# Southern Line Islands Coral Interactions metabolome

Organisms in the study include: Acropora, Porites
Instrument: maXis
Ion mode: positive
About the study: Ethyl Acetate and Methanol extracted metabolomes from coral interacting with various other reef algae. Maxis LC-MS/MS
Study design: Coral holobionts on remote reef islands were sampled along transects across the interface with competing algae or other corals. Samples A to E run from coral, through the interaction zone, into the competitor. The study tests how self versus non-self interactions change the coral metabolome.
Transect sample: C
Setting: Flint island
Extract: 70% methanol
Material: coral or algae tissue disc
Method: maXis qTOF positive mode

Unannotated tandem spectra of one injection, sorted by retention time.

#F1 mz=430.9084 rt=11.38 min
      Mass          I
---------------------
   113.059        205
   147.100        232
   158.810        168
   158.965       1000
   158.993        191
   160.971        195
   182.170        223
   184.890        177
   205.081        177
   205.126        173
   226.954        586
   227.961        182
   235.135        268
   237.108        173
   261.104        177
   261.159        227
   264.186        286
   308.355        205
   327.185        195
   328.032        177
   330.083        205
   331.223        173
   345.168        173
   345.276        327
   347.234        191
   359.215        186
   361.266        232
   365.162        191
   372.298        168
   373.204        173
   374.286        209
   375.220        214
   413.244        200
   427.654        168
   429.220        218
   429.289        359

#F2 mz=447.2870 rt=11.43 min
      Mass          I
---------------------
    90.989        184
   106.951        236
   113.060        122
   123.043        122
   161.061        120
   163.071        120
   187.153        122
   188.987        227
   190.985        227
   191.070        134
   192.103        131
   215.063        128
   233.115        122
   243.937        137
   259.029        157
   261.140        140
   279.163        184
   293.057        178
   321.177        120
   332.207        120
   333.238        157
   345.236        125
   371.202        137
   374.330        120
   375.251        131
   387.204        134
   389.185        122
   389.263        187
   389.309        134
   413.719        128
   430.443        125
   441.945        128
   445.260        414
   445.301        125
   445.354        367
   447.291       1000

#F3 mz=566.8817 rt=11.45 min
      Mass          I
---------------------
   111.114         54
   121.099         56
   141.181         54
   158.964        434
   179.104         65
   184.225         56
   191.145         54
   194.203         61
   197.160         65
   217.200         54
   226.951       1000
   228.961         56
   239.153         55
   263.156         50
   282.315         78
   284.297         94
   285.310         62
   333.174         66
   335.156         67
   337.942         60
   361.232         56
   409.187         55
   431.341         54
   454.494         62
   464.520         90
   492.557         54
   510.564         53
   511.564         51
   563.367         86
   564.377        286
   564.483         55
   564.597         84
   564.636         79
   565.327         76
   565.347         61
   565.360         82

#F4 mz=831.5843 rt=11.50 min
      Mass          I
---------------------
   158.969        202
   165.134        225
   186.088        188
   212.068        188
   214.944        235
   226.951        817
   228.760        272
   233.161        216
   287.052        188
   309.078        202
   320.184        221
   351.225        258
   353.253        207
   362.934        329
   373.312        202
   385.285        207
   395.213        197
   420.887        390
   422.868        188
   430.910        197
   436.981        211
   455.515        188
   488.872        268
   522.599       1000
   523.601        399
   525.291        202
   543.529        207
   558.597        188
   561.498        235
   567.552        202
   599.327        230
   625.499        197
   692.299        202
   728.508        202
   760.910        221
   829.463        216

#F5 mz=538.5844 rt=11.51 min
      Mass          I
---------------------
    95.091        282
   111.076        287
   135.004        249
   135.057        243
   152.154        254
   158.957        238
   163.150        232
   193.190        254
   197.983        249
   226.955        320
   253.113        238
   254.283        320
   256.254        243
   256.289        243
   266.304        243
   284.298        498
   284.334        238
   286.302        403
   292.309        243
   297.172        315
   313.203        265
   350.811        260
   384.336        243
   387.217        276
   479.268        265
   481.301        282
   485.494        276
   506.284        282
   508.274        238
   520.544        337
   520.586        260
   535.236        243
   535.361        276
   535.835        282
   536.370        243
   536.575       1000

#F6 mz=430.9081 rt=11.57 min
      Mass          I
---------------------
    90.980        107
   109.098        119
   113.057        101
   138.069        101
   158.963       1000
   159.015        143
   169.081        104
   173.108        116
   199.077        101
   221.119         91
   226.957        207
   231.099        122
   247.129         91
   250.173         98
   265.107        119
   265.136        101
   277.154        116
   281.131        101
   294.102        113
   313.203        110
   319.181        101
   333.170         88
   339.188        107
   345.208        119
   345.238        107
   371.177        113
   371.253        128
   371.860         88
   373.173        110
   374.212        113
   375.249        107
   383.288        131
   386.220         88
   415.216        104
   429.305        317
   429.348        101

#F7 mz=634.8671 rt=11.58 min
      Mass          I
---------------------
   136.049         79
   158.967         91
   203.110        102
   226.951        883
   265.104         76
   293.175         85
   294.941         87
   296.997         83
   341.284         89
   344.203         81
   345.064         96
   351.284         79
   362.929       1000
   371.250         85
   391.191         87
   430.913        200
   433.340         79
   451.255         81
   455.280         85
   498.899        219
   503.431        110
   512.402         81
   540.115         96
   553.093         91
   575.465         87
   583.495         74
   601.873         98
   619.328         91
   631.257         76
   631.383         89
   631.508        200
   631.570        123
   632.304         81
   632.390         87
   632.540        138
   633.333         83

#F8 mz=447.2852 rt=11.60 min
      Mass          I
---------------------
   119.012        495
   137.133        566
   158.970        465
   165.091        414
   166.054        434
   175.954        444
   183.068        424
   195.062        414
   215.125        424
   223.091        404
   224.950        404
   234.983        434
   236.104        475
   263.160        455
   287.123        424
   289.211        404
   291.154        889
   319.227        455
   347.286        404
   349.191        404
   355.216        485
   355.865        485
   372.966        485
   375.260        444
   387.206        475
   388.304        404
   389.271        434
   390.322        414
   399.239        434
   402.272        505
   429.298        465
   444.306        424
   444.366        525
   445.277       1000
   445.324        718
   445.361        687

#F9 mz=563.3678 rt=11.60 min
      Mass          I
---------------------
    99.082         90
   109.113        129
   117.096         86
   150.091         84
   158.964        398
   179.080         98
   179.117         80
   204.141         75
   211.094         78
   214.265         78
   226.951       1000
   227.021         75
   251.131         78
   265.130         86
   270.318         86
   284.295         78
   292.231         75
   305.158         92
   309.176         98
   345.186         76
   353.369         80
   373.297         86
   387.281         75
   429.298         76
   436.241         78
   459.260         84
   462.276         80
   485.255         88
   494.305        110
   504.262         86
   510.516         76
   560.273        106
   560.475         86
   561.365        222
   561.410        175
   561.857         94

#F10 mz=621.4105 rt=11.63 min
      Mass          I
---------------------
   111.116        127
   123.042        228
   123.116        124
   137.058        124
   153.059        144
   158.116        124
   158.964        192
   183.060        138
   216.924        208
   226.954        200
   237.105        127
   268.127        127
   269.135        146
   281.208        118
   305.165        118
   336.935        118
   338.167        121
   346.101        161
   347.298        130
   361.252        152
   371.227        118
   375.226        135
   404.259        127
   437.203        135
   439.230        138
   447.240        121
   473.336        132
   474.940        121
   481.167        124
   553.324        124
   562.425        121
   603.277        121
   619.366        302
   619.401        302
   619.493        130
   621.420       1000

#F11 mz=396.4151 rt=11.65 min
      Mass          I
---------------------
    95.081        213
    95.118        195
   117.111        287
   123.115        238
   124.113        268
   140.116        232
   161.094        189
   177.087        366
   179.100        207
   188.985        201
   190.982        274
   203.134        299
   207.094        256
   223.084        219
   226.169        287
   227.893        293
   253.134        201
   261.151        201
   284.293        305
   285.300        427
   307.221        232
   309.360        244
   324.944        262
   329.199        256
   334.150        402
   341.224        238
   352.249        238
   355.143        219
   367.217        238
   378.402        226
   380.408        262
   393.235        232
   394.215        195
   394.290        226
   394.385        317
   396.417       1000

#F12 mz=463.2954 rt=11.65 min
      Mass          I
---------------------
   123.941        210
   158.971        177
   175.032        159
   190.075        148
   191.048        155
   198.242        184
   213.068        159
   214.255        155
   226.261        196
   226.951        159
   234.112        207
   235.123        151
   251.120        140
   269.042        177
   271.155        140
   281.126        162
   319.161        159
   330.218        162
   365.232        170
   373.344        203
   374.711        225
   375.320        188
   383.180        184
   389.247        232
   401.288        173
   402.274        255
   403.241        177
   405.249        170
   408.240        184
   415.263        192
   443.344        207
   444.349        144
   461.275        181
   461.322        225
   461.363        347
   463.299       1000

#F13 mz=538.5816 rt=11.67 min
      Mass          I
---------------------
   107.084         89
   137.050        100
   137.132        132
   156.138         91
   177.083         96
   179.078        103
   181.084         94
   203.033         96
   203.130         96
   235.126        103
   247.155        112
   248.132        107
   252.123         96
   263.089        123
   268.303         91
   277.098         94
   282.317        183
   283.315        116
   284.294        105
   284.321        107
   286.302        103
   300.330         94
   365.190        155
   377.113         96
   425.241         96
   451.335         94
   471.309        103
   471.401         94
   520.559        112
   521.588        135
   525.345        100
   535.340        130
   535.558        114
   535.636         96
   536.582        292
   538.587       1000

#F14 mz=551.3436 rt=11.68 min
      Mass          I
---------------------
   157.127        154
   164.119        169
   169.066        198
   193.088        188
   220.179        165
   226.948        173
   233.232        154
   237.138        158
   265.140        154
   280.951        162
   281.095        198
   282.307        294
   283.305        165
   284.294        232
   311.118        202
   321.161        272
   323.190        360
   337.190        184
   345.153        165
   351.180        158
   395.367        162
   414.114        188
   417.153        169
   417.360        158
   429.244        162
   455.496        169
   492.548       1000
   493.551        357
   494.582        154
   506.564        213
   548.419        158
   548.845        232
   549.315        404
   549.380        287
   549.427        165
   551.351        684

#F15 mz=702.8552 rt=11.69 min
      Mass          I
---------------------
   158.965         94
   176.973         55
   178.087         57
   191.067         59
   212.114         55
   219.064         55
   226.951       1000
   227.956        106
   228.955         55
   236.063         57
   237.180         63
   249.179         53
   250.116         68
   251.080         66
   263.130         57
   270.988         60
   289.210         53
   294.940         80
   331.187         64
   362.925        284
   363.921         64
   365.164         53
   370.210         61
   401.197         55
   417.282         56
   430.914        141
   498.062         56
   498.933         55
   517.517         63
   587.495         60
   699.573         63
   699.621         89
   699.982         86
   700.441         72
   700.487         55
   700.596        119

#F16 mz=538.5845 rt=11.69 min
      Mass          I
---------------------
   117.096        324
   128.956        279
   158.969        240
   166.092        240
   190.128        240
   197.151        224
   198.119        229
   200.951        218
   219.054        218
   221.118        251
   241.154        224
   251.124        224
   253.106        291
   270.311        575
   282.315        385
   284.292        419
   291.159        274
   321.238        229
   325.171        291
   369.199        240
   377.208        257
   384.421        262
   386.328        307
   403.281        246
   420.312        229
   447.414        224
   452.298        224
   463.341        235
   482.525        419
   493.564        385
   495.288        229
   496.273        251
   525.234        257
   535.680        246
   536.576        995
   538.589       1000

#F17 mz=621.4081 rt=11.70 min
      Mass          I
---------------------
   123.043        283
   123.093        253
   147.113        241
   158.977        307
   173.057        289
   177.082        241
   191.070        259
   216.921        699
   217.945        289
   221.145        325
   224.887        247
   226.951       1000
   235.131        283
   256.132        277
   271.047        241
   282.313        753
   354.165        247
   365.233        289
   375.301        422
   377.235        289
   377.278        241
   420.247        241
   425.309        235
   431.402        265
   433.272        241
   485.345        259
   487.366        271
   497.303        247
   498.249        241
   503.188        235
   537.415        259
   548.112        265
   568.626        253
   581.484        253
   619.360        343
   619.403        650

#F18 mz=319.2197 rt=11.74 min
      Mass          I
---------------------
   106.072        588
   132.988        608
   160.045        941
   165.088        784
   175.062        647
   191.065        588
   205.120        902
   261.110        784
   263.162        863
   274.034        392
   275.162        549
   288.135        647
   303.143        647
   317.160        647
   317.191       1000

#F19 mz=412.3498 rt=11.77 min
      Mass          I
---------------------
   109.100        964
   123.089        837
   137.061        782
   139.084       1000
   147.000        837
   158.155        873
   174.089        618
   177.085        764
   183.103        655
   184.120        964
   193.162        709
   198.084        800
   215.032        746
   219.134        873
   222.120        818
   241.016        618
   253.097        709
   255.159        636
   259.088        636
   275.080        746
   277.243        691
   279.159        927
   296.202        855
   315.228        764
   339.261        673
   343.221        636
   344.228        709
   347.289        655
   348.213        727
   371.157        655
   392.211        818
   397.190        673
   398.993        691
   410.248        764
   410.273        691
   410.424        636

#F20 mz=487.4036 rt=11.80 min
      Mass          I
---------------------
   123.040        212
   133.086        256
   135.133        276
   147.010        236
   147.041        202
   181.090        202
   216.923        399
   218.927        227
   221.156        256
   235.128        197
   264.181        207
   277.176        281
   307.044        217
   307.159        251
   311.282        227
   321.145        207
   360.255        207
   383.290        246
   387.310        202
   401.335        355
   417.163        256
   417.258        251
   423.243        212
   428.310        197
   428.368        197
   431.343        202
   445.366        197
   448.020        207
   481.806        222
   484.260        227
   485.281        207
   485.302        207
   485.337        473
   485.386        281
   485.410        325
   487.405       1000

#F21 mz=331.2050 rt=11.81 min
      Mass          I
---------------------
    92.110        172
   111.007        134
   123.081        180
   125.060        126
   155.044        142
   178.090        146
   193.076        134
   199.000        100
   222.134        169
   233.136        161
   236.161         84
   241.185        138
   250.217        149
   252.767         57
   259.091        103
   259.152        169
   263.133         34
   271.146        126
   273.142        149
   286.168        172
   308.972         27
   314.267         84
   329.297        130
   331.208       1000

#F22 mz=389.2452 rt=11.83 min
      Mass          I
---------------------
   105.076        478
   108.082        533
   124.088        522
   151.132        589
   159.121        467
   165.055        622
   165.091        511
   166.080       1000
   183.060        500
   191.066        456
   193.168        567
   219.102        567
   219.845        489
   237.120        633
   237.145        522
   242.155        555
   251.127        844
   256.274        456
   257.106        489
   277.124        589
   284.146        511
   285.144        467
   291.162        611
   294.164        511
   315.201        467
   319.164        478
   321.236        511
   323.144        666
   331.223        622
   331.263        578
   333.198        522
   356.204        467
   372.215        478
   387.207        600
   387.236        922
   387.298        866

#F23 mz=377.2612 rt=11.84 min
      Mass          I
---------------------
   106.949        684
   107.969        393
   120.079        299
   123.039        590
   133.096        308
   153.157        419
   173.031        385
   175.956        325
   179.070        649
   193.085        359
   204.135        350
   207.101        786
   247.179        282
   250.117        385
   258.160        461
   264.162        350
   289.120        359
   291.157        410
   293.141        256
   296.946        470
   307.150        333
   307.227        470
   307.283        316
   312.187        376
   315.116        410
   317.200        350
   319.182        410
   319.224        333
   331.205        273
   331.266        436
   337.124        325
   346.115        265
   359.237        291
   359.321        291
   375.095        359
   375.248       1000

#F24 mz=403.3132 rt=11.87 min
      Mass          I
---------------------
    93.070        392
   123.045        432
   132.101        360
   153.092        352
   176.124        360
   191.068        384
   193.084        288
   193.117        392
   221.115        368
   226.953        304
   249.186        376
   259.103        368
   263.123        400
   271.150        504
   284.191        288
   287.131        320
   305.142        336
   307.839        312
   313.193        304
   315.152        288
   317.216        400
   331.212        352
   335.181        464
   345.195        384
   345.265        344
   346.153        408
   346.250        312
   347.239        336
   348.197        392
   350.246        360
   385.736        384
   386.202        416
   387.263        304
   401.268        360
   401.304        312
   403.313       1000

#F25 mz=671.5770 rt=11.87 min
      Mass          I
---------------------
   133.983        391
   139.107        382
   157.088        409
   157.130        364
   158.964        718
   191.064        437
   197.081        391
   222.119        364
   226.952        555
   229.048        391
   247.043        627
   248.215        409
   251.086        409
   259.132        446
   279.149        400
   282.687        446
   293.210        373
   305.213        500
   328.206        455
   329.181        418
   365.175        373
   385.260        564
   405.261        527
   410.309        482
   491.293        446
   505.323        427
   543.457        391
   558.495        409
   601.250        382
   608.578        373
   619.433        373
   638.948        373
   669.363        618
   669.446        400
   669.526        609
   669.569       1000

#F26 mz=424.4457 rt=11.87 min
      Mass          I
---------------------
    97.087        110
   107.084        139
   111.117        197
   125.017        133
   139.114        107
   150.972        120
   172.170        343
   177.121        104
   187.145        136
   188.116        126
   190.144        149
   195.097        100
   200.197        107
   202.012        104
   207.098        123
   215.112        152
   223.090        120
   226.255        129
   251.202        104
   262.162        107
   268.122        104
   276.199        146
   279.227        113
   283.182        146
   293.163        159
   336.209        136
   349.163        107
   349.193        149
   357.149        129
   361.226        129
   371.293        110
   377.115        100
   405.333        129
   422.253        178
   422.293        181
   424.452       1000

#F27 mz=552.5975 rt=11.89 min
      Mass          I
---------------------
   137.135        168
   149.031        168
   209.037        161
   215.124        157
   226.953        266
   237.116        157
   254.287        367
   261.115        189
   265.103        287
   268.299        381
   282.314       1000
   283.319        206
   324.370        150
   359.273        199
   365.152        150
   387.255        154
   441.196        150
   461.063        150
   464.525        213
   465.515        168
   482.517        273
   488.403        161
   492.550        818
   493.550        539
   494.558        238
   520.332        164
   520.578        245
   535.561        150
   549.306        224
   549.320        241
   549.374        161
   549.851        154
   550.364        329
   550.439        171
   550.624        794
   552.602        343

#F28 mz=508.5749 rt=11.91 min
      Mass          I
---------------------
   109.102         42
   122.036         36
   175.953         44
   191.180         38
   224.201         41
   226.247         50
   231.065         40
   239.088         44
   240.277         71
   254.290         89
   255.282         37
   256.263         47
   274.898         41
   281.110         47
   282.316         56
   285.041         37
   295.201         38
   333.155         36
   364.172         37
   378.059         39
   387.252         42
   404.333         37
   408.453         39
   435.292         37
   447.224         58
   447.289         39
   464.522         75
   465.554         40
   474.438         37
   476.917         63
   492.546         49
   505.011         38
   505.331         58
   506.339        197
   506.527         71
   508.582       1000

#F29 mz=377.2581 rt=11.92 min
      Mass          I
---------------------
    97.065        422
   107.967        743
   109.117        358
   116.990        358
   121.048        605
   124.080        358
   165.095        431
   175.099        358
   181.080        293
   184.081        495
   185.090        303
   191.076        395
   193.084        293
   196.978        284
   201.162        293
   235.131        330
   241.061        275
   248.134        339
   249.138        422
   261.145        404
   263.159        330
   289.176        321
   303.178        349
   309.038        358
   315.206        495
   317.199        404
   319.116        284
   321.202        321
   349.197        367
   359.253        349
   360.323        431
   361.174        321
   362.219        293
   366.314        349
   375.238       1000
   377.260        404

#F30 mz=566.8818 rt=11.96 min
      Mass          I
---------------------
    90.985         33
   121.066         37
   126.086         49
   135.120         41
   158.964        356
   192.121         34
   212.097         33
   221.048         41
   221.145         37
   223.082         39
   226.257         37
   226.952       1000
   227.954         69
   255.287         34
   265.130         35
   279.117         49
   279.229         36
   282.316         89
   284.297         68
   297.186         36
   305.210         33
   321.168         33
   352.950         36
   362.918         60
   365.128         38
   367.222         40
   373.204         33
   428.280         38
   464.517         53
   465.251         34
   510.556         70
   563.366        124
   564.379         85
   564.565         38
   564.654         72
   565.354         85

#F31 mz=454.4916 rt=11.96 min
      Mass          I
---------------------
   121.106         69
   139.096         61
   180.987         60
   184.201         61
   188.980        103
   189.019         82
   225.076         61
   226.254        196
   227.249         60
   230.248        190
   254.280        179
   255.287         76
   258.279         93
   259.290         70
   261.024         64
   265.179         67
   267.163         58
   275.126         78
   277.108         66
   298.302         61
   303.189         58
   305.130         66
   322.139         60
   323.226         61
   326.336         61
   339.100         69
   346.174         64
   352.408         64
   379.168         60
   389.340         63
   424.232         73
   436.492        137
   439.256         67
   452.244         58
   452.365         84
   454.497       1000

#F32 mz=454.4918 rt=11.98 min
      Mass          I
---------------------
    79.095        121
   123.114        113
   126.126        115
   149.138        121
   151.145        118
   161.195        131
   171.068        108
   177.153        142
   179.070        115
   193.164        110
   197.098        115
   199.230        142
   204.880        113
   209.077        105
   212.241        129
   215.128        129
   225.146        118
   226.250        157
   226.948        105
   227.262        121
   229.844        105
   231.246        131
   239.127        113
   243.151        108
   247.237        113
   254.283        417
   301.119        129
   331.217        113
   343.238        136
   352.417        121
   373.152        108
   385.287        115
   436.484        223
   437.492        210
   452.481        126
   454.495       1000

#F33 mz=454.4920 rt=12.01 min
      Mass          I
---------------------
    95.087        205
   109.064        275
   116.057        201
   123.044        380
   125.097        175
   151.067        170
   152.147        166
   162.940        197
   172.116        166
   185.113        188
   212.246        201
   218.235        280
   226.248        223
   227.955        218
   241.261        170
   254.281        314
   258.273        363
   259.272        166
   265.137        170
   271.000        192
   282.309        179
   315.155        175
   319.142        162
   319.182        192
   337.227        170
   355.172        210
   381.226        188
   385.282        166
   388.751        175
   399.327        197
   413.272        162
   436.489        306
   437.492        188
   452.258        183
   452.476        292
   454.498       1000

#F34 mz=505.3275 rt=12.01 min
      Mass          I
---------------------
   147.004        113
   167.036        140
   193.082        185
   205.090         96
   233.047         94
   235.090        119
   240.267         94
   249.105        100
   257.138         96
   271.275        102
   276.238        136
   282.014         96
   285.302        102
   285.867        121
   287.134         96
   300.162        102
   301.069        109
   344.148         94
   351.136         98
   359.230        117
   375.221        109
   393.222        121
   401.330        102
   414.394        111
   415.359         98
   441.332        104
   443.303        160
   445.278        130
   446.366         96
   449.256         96
   459.328        100
   461.351        102
   502.247         96
   503.293        336
   503.363        206
   505.329       1000

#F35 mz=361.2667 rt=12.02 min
      Mass          I
---------------------
    90.973        301
    93.067        233
   103.055        209
   111.044        264
   123.040        239
   158.964       1000
   163.070        147
   166.003        227
   175.069        282
   177.099        411
   178.057        239
   178.982        270
   179.137        258
   180.982        301
   190.984        227
   193.088        209
   226.042        123
   226.945        153
   237.109        166
   251.126        184
   255.157        221
   261.137        135
   263.119        147
   271.141        209
   277.132        251
   287.184        307
   289.218        203
   303.190        190
   305.249        233
   307.185        227
   313.197        166
   345.160        160
   359.150        160
   359.200        258
   359.263        245
   361.265        436

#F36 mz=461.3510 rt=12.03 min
      Mass          I
---------------------
    93.065        353
   118.868        414
   121.102        414
   123.037        414
   162.024        388
   181.097        362
   188.984        388
   189.085        448
   191.025        397
   193.077        526
   195.029        379
   196.092        397
   217.130        379
   226.950        371
   229.162        414
   233.153        379
   235.126        647
   237.112        371
   276.125        397
   301.318        474
   315.137        379
   350.189        353
   371.246        431
   373.303        362
   382.162        379
   389.258        517
   392.294        362
   393.197        371
   399.390        362
   401.299        440
   403.250        353
   403.278       1000
   425.200        362
   459.309        733
   459.337        793
   461.350        974

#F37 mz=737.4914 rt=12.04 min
      Mass          I
---------------------
   117.088        245
   133.083        212
   226.950        613
   234.090        241
   242.917        250
   259.912        189
   271.143        212
   273.173        231
   319.149        203
   321.208        307
   329.165        212
   353.047        193
   362.927        495
   367.206        217
   379.908        222
   381.035        193
   381.194        208
   387.927        278
   388.221        245
   398.178        198
   399.124        198
   401.123        193
   436.045        189
   465.177        255
   467.064        260
   469.924        208
   522.593        599
   523.593        349
   528.452        255
   534.168        203
   566.863        217
   584.244        212
   671.379        193
   734.603        203
   735.480        335
   737.496       1000

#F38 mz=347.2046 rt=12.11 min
      Mass          I
---------------------
    60.947        109
   106.074        600
   110.105        491
   124.077       1000
   124.123        818
   131.172        273
   135.042        655
   135.132        164
   137.110        800
   139.016        691
   155.062        563
   159.083        727
   163.075        545
   189.096        764
   193.085        836
   211.096        545
   213.009        691
   214.129        727
   221.116        473
   233.114        418
   255.249        491
   258.131        563
   273.176        600
   275.167        764
   278.200        491
   280.122        327
   291.151        600
   291.175        891
   292.930        491
   303.180        545
   305.131        509
   316.301        636
   328.148        491
   340.205        255
   345.187        509
   345.408        345

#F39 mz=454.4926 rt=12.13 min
      Mass          I
---------------------
   121.062        135
   135.115        138
   149.134        132
   151.163        128
   155.067        164
   158.957        132
   163.115        135
   166.136        128
   170.188        135
   184.990        141
   198.224        138
   215.032        148
   215.128        128
   223.097        138
   226.254        132
   228.233        178
   232.099        145
   251.027        138
   254.285        316
   266.129        158
   267.283        145
   268.159        158
   290.146        138
   308.176        164
   320.958        174
   327.019        148
   337.193        135
   343.904        168
   344.136        132
   371.181        168
   372.163        148
   375.145        135
   389.290        155
   395.229        155
   436.484        214
   452.480       1000

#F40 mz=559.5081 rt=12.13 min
      Mass          I
---------------------
    90.981        229
   123.076        197
   139.072        197
   166.087        220
   189.092        206
   193.082        220
   204.989        206
   215.116        211
   216.922        197
   218.016        202
   226.950        601
   235.130        242
   258.109        220
   272.160        233
   285.069        211
   291.147        202
   292.238        202
   294.936        202
   299.176        229
   305.190        211
   311.290        233
   357.238        197
   368.218        197
   421.224        197
   427.308        215
   431.317        265
   458.293        215
   459.354        345
   474.401        202
   508.275        197
   525.341        220
   557.308        417
   557.344        292
   557.395        395
   557.490       1000
   557.542        354
